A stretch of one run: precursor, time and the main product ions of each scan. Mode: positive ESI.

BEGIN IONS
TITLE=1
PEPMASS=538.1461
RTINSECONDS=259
191.0013 31
207.0320 536
223.0635 999
265.0209 20
281.0514 874
297.0829 109
299.0622 160
503.1090 96
521.1182 442
538.1451 382
END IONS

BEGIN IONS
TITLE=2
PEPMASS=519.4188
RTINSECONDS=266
59.0618 116
100.1128 208
129.1037 103
129.1356 90
180.9806 177
361.3261 245
486.1184 145
501.3592 295
502.1521 230
519.4183 999
END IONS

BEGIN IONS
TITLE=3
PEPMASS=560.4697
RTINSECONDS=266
100.1123 42
149.0551 43
177.0576 84
179.0748 47
443.3512 499
461.3593 394
502.3304 26
525.4141 31
542.4791 27
560.4702 999
END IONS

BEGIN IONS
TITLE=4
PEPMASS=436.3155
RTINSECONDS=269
149.0224 953
153.0537 74
167.0322 160
279.1558 134
296.1932 77
352.2582 68
374.2744 91
376.2887 521
380.2897 71
391.2830 999
END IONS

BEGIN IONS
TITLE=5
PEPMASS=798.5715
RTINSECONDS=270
113.1340 35
149.0231 178
167.0338 53
184.0728 435
261.1428 54
279.1592 108
391.2829 999
408.3011 42
780.5506 777
END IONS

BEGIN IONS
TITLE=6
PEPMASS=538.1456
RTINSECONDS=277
207.0320 288
223.0633 527
281.0515 999
297.0818 131
299.0610 120
400.9849 122
415.0365 84
503.1057 279
521.1185 896
538.1477 503
END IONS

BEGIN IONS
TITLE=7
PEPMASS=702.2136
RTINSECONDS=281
223.0632 206
266.9988 164
281.0510 255
341.0176 385
355.0700 832
371.1015 834
429.0889 643
445.1201 604
667.1752 211
702.2122 999
END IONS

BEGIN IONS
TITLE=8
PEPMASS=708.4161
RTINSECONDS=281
88.0766 12
88.1132 166
357.0711 6
359.0655 7
375.0980 7
433.0865 6
449.1156 6
621.3136 20
673.1714 5
708.4130 999
END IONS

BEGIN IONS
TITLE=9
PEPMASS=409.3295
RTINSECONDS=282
71.0863 52
113.1339 82
149.0228 999
150.0256 539
165.0889 52
167.0333 155
168.0376 88
280.1581 69
392.2872 856
409.3302 290
END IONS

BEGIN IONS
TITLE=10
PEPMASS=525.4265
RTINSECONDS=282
59.0619 409
59.0653 331
88.1140 624
184.0762 841
267.0025 290
416.0641 542
443.3105 559
465.3316 382
508.3177 999
508.4450 799
END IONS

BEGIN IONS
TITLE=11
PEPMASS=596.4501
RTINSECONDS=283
151.0749 377
398.3886 353
399.3942 584
417.3746 999
441.3781 186
525.4652 203
543.4799 704
561.4804 274
579.4658 319
579.5132 319
END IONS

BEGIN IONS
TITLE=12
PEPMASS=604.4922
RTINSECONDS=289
100.1110 127
214.1535 95
307.2617 83
403.3473 72
487.3835 71
527.3425 94
586.5140 191
587.4781 48
587.5110 172
604.4913 999
END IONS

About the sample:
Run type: pooled QC
Method: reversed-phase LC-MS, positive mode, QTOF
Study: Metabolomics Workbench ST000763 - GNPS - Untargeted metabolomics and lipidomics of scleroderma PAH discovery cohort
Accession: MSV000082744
